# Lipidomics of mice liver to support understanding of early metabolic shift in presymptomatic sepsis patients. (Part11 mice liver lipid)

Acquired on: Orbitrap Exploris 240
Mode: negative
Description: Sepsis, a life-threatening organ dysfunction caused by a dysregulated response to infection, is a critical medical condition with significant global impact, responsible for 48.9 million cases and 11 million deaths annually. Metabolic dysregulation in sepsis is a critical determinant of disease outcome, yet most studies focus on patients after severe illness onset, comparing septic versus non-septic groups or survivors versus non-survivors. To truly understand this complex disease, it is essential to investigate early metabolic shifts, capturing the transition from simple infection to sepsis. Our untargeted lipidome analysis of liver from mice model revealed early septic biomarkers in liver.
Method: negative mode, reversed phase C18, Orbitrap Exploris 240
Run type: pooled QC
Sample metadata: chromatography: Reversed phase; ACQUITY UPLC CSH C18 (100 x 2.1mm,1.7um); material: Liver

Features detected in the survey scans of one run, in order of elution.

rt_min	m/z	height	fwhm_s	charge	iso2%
4.02	641.107	1.5e6	4	1	43
4.02	784.069	1.1e6	4	1	45
4.02	505.051	1.1e6	4	1	29
4.02	685.151	7.6e5	5	1	50
4.02	744.135	6.8e5	5	1	53
4.02	849.112	6.8e5	5	1	60
4.02	667.141	6.7e5	5	1	37
4.02	965.079	3.1e5	5	1	52
4.02	993.380	2.8e5	4	1	59
4.02	711.148	2.3e5	5	-	-
4.02	521.103	2.2e5	4	1	-
4.02	712.148	2.1e5	4	-	-
4.02	713.147	1.9e5	5	1	-
4.03	774.039	1.6e6	4	1	79
4.05	817.502	1.7e6	5	1	14
4.05	885.489	2.1e5	5	1	-
4.06	728.122	3.8e5	14	1	21
4.08	903.152	6.2e5	5	1	61
4.08	924.076	1.9e5	4	1	-
4.09	655.159	1.7e6	9	1	43
4.10	818.065	1.8e6	5	1	78
4.10	810.034	1.5e6	5	1	-
4.10	808.036	1.3e6	5	1	-
4.10	803.141	1.1e6	5	1	10
4.10	828.095	6.8e5	5	1	48
4.10	461.116	6.4e5	5	1	26
4.10	604.461	5.7e5	4	1	12
4.10	831.043	2.4e5	5	-	-
4.10	843.147	1.7e5	5	1	-
4.10	812.115	1.7e5	5	-	-
4.11	431.032	1.5e6	4	1	22
4.11	297.047	1.4e6	5	-	-
4.11	521.082	1.0e6	4	1	31
4.11	719.149	1.0e6	5	1	81
4.11	593.122	5.3e5	4	1	-
4.11	723.147	4.0e5	5	1	-
4.11	224.027	3.6e5	5	-	-
4.11	298.047	2.7e5	5	-	-
4.11	371.066	2.5e5	4	1	-
4.11	867.128	2.4e5	5	1	37
4.11	814.030	2.3e5	5	-	-
4.11	299.044	1.9e5	5	-	-
4.11	833.041	1.8e5	5	-	-
4.11	746.167	1.8e5	4	1	-
4.12	669.120	5.9e5	4	1	40
4.12	658.158	3.0e5	10	-	-
4.12	225.025	2.7e5	5	-	-
4.12	764.550	1.8e5	5	1	-
4.13	745.118	1.0e6	5	1	53
4.13	815.080	6.6e5	5	1	58
4.13	781.094	3.5e5	4	1	80
4.13	859.109	3.1e5	9	1	57
4.13	773.140	2.4e5	7	1	37
4.13	656.069	2.4e5	3	1	25
4.14	711.161	9.4e5	5	1	50
4.14	667.194	4.4e5	4	1	35
4.14	789.139	3.3e5	5	1	50
4.14	768.109	3.2e5	4	1	-
4.14	655.068	3.2e5	5	-	-
4.14	772.131	2.6e5	3	-	-
4.14	706.109	2.2e5	4	1	55
4.14	783.162	2.1e5	5	1	-
4.15	748.052	1.3e6	5	1	92
4.15	519.103	1.2e6	5	1	27
4.15	758.080	9.3e5	5	1	69
4.15	752.047	5.5e5	5	1	11
4.15	645.130	5.1e5	11	1	63
4.15	738.023	4.0e5	5	1	109
4.15	753.208	3.3e5	5	1	41
4.15	1271.340	2.1e5	4	1	-
4.15	742.018	2.0e5	5	1	-
4.15	771.126	1.8e5	5	-	-
4.17	731.066	4.3e5	5	1	57
4.18	803.104	1.8e6	4	1	65
4.18	744.048	3.2e5	7	1	91
4.18	734.018	2.5e5	12	1	-
4.19	736.016	2.9e5	8	1	-
4.20	785.142	1.7e5	3	1	74
4.22	341.049	2.5e5	35	1	-
4.23	786.090	2.2e5	10	-	-
4.24	719.149	5.4e5	5	1	82
4.24	803.142	4.9e5	5	1	-
4.24	371.066	1.9e5	5	1	18
4.25	810.035	1.0e6	5	1	-
4.25	808.037	9.7e5	5	-	-
4.25	818.067	7.9e5	6	1	-
4.25	821.065	3.2e5	5	-	-
4.25	828.095	2.8e5	5	1	43
4.25	813.033	2.6e5	5	-	-
4.25	833.043	1.7e5	5	1	-
4.26	793.502	2.4e5	5	1	-
4.29	834.004	2.4e5	6	1	101
4.29	681.115	1.8e5	4	1	37
4.30	815.081	1.0e6	5	1	54
4.31	787.088	1.8e5	10	1	-
4.32	785.089	3.7e5	10	-	-
4.32	670.120	1.7e5	9	-	-
4.33	574.451	4.9e5	5	1	-
4.33	798.126	4.1e5	9	-	-
4.33	579.071	2.4e5	4	1	-
4.33	771.127	2.2e5	5	1	-
4.33	867.518	1.7e5	4	1	-
4.34	938.090	2.7e5	5	1	71
4.34	872.065	2.4e5	5	-	-
4.34	934.066	2.1e5	5	1	83
4.34	937.015	1.8e5	5	-	-
4.35	924.038	8.5e5	6	1	89
4.35	849.111	8.4e5	5	1	75
4.35	731.065	7.1e5	6	-	-
4.35	732.067	5.7e5	5	-	-
4.35	733.065	4.4e5	7	1	-
4.35	965.080	2.8e5	5	-	-
4.35	891.079	2.2e5	4	-	-
4.35	965.992	2.2e5	6	-	-
4.36	507.121	4.3e5	6	1	27
4.36	871.008	3.8e5	7	-	-
4.36	966.078	2.9e5	5	1	-
4.36	811.178	2.1e5	4	-	-
4.36	431.032	2.1e5	7	-	-
4.36	839.081	1.8e5	3	1	100
4.37	914.009	1.6e6	8	1	-
4.37	919.166	4.0e5	6	1	-
4.37	955.096	3.9e5	6	1	73
4.37	462.116	3.6e5	5	-	-
4.37	783.113	3.5e5	6	-	-
4.37	869.010	3.4e5	7	1	-
4.37	787.147	3.1e5	7	-	-
4.37	463.114	2.1e5	7	-	-
4.37	939.013	1.8e5	5	-	-
4.38	877.115	1.3e6	5	1	59
4.38	461.116	7.0e5	7	-	-
4.38	903.979	6.0e5	7	1	-
4.38	788.146	2.7e5	6	-	-
4.38	889.023	2.3e5	7	-	-
4.38	887.024	1.8e5	9	1	-
4.39	905.978	9.7e5	7	1	54
4.39	779.115	8.2e5	8	1	94
4.39	857.130	3.6e5	5	1	46
4.39	860.064	3.2e5	7	1	67
4.39	811.127	3.1e5	3	1	-
4.39	815.141	3.0e5	4	1	-
4.39	1487.279	2.7e5	3	1	-
4.39	203.074	2.7e5	8	-	-
4.39	873.008	2.3e5	6	-	-
4.39	872.009	2.1e5	8	-	-
4.39	879.194	2.1e5	3	-	-
4.39	880.195	2.0e5	3	-	-
4.41	653.088	6.9e5	5	1	52
4.41	797.126	6.6e5	9	-	-
4.41	850.037	6.6e5	9	1	83
4.41	717.104	5.6e5	9	-	-
4.41	718.105	4.6e5	4	1	34
4.41	720.149	4.3e5	8	-	-
4.41	744.227	3.8e5	4	-	-
4.41	744.052	3.6e5	5	-	-
4.41	744.209	3.3e5	3	-	-
4.41	201.071	3.3e5	7	-	-
4.41	824.145	2.8e5	5	1	57
4.41	821.065	2.7e5	12	-	-
4.41	1158.167	2.2e5	3	-	-
4.41	321.904	1.9e5	54	-	-
4.42	769.502	8.8e5	5	1	-
4.42	297.047	8.2e5	5	1	12
4.42	875.144	6.4e5	7	-	-
4.42	876.143	6.1e5	5	-	-
4.42	203.087	5.9e5	9	-	-
4.42	721.146	5.7e5	6	1	-
4.42	719.148	5.6e5	7	-	-
4.42	371.066	4.8e5	5	-	-
4.42	1337.266	4.3e5	4	1	-
4.42	299.026	4.0e5	5	-	-
4.42	1248.220	3.3e5	3	1	-
4.42	445.085	2.7e5	4	-	-
4.43	769.148	7.9e5	6	1	54
4.43	521.082	5.7e5	4	1	43
4.43	824.004	5.2e5	5	-	-
4.43	373.045	4.1e5	5	1	-
4.43	739.012	3.3e5	6	1	47
4.43	828.094	3.0e5	8	1	-
4.43	935.111	2.7e5	4	1	-
4.43	715.126	2.7e5	5	-	-
4.43	718.995	2.2e5	6	-	-
4.43	372.066	2.0e5	4	-	-
4.43	434.872	2.0e5	14	-	-
4.43	447.064	1.8e5	6	-	-
4.43	772.108	1.7e5	5	-	-
4.44	774.021	1.7e6	6	1	67
4.44	1025.161	1.2e6	3	1	94
4.44	683.135	7.4e5	5	1	39
4.44	722.050	7.1e5	6	1	58
4.44	784.050	6.6e5	5	1	44
4.44	1115.211	6.5e5	3	1	108
4.44	788.075	4.0e5	5	1	76
4.44	813.974	3.8e5	5	1	104
4.44	826.001	3.7e5	5	1	40
4.44	567.088	2.9e5	4	1	-
4.44	565.090	2.5e5	4	1	-
4.44	817.970	1.8e5	5	-	-
4.45	953.122	1.7e6	5	1	76
4.45	805.075	7.4e5	4	1	62
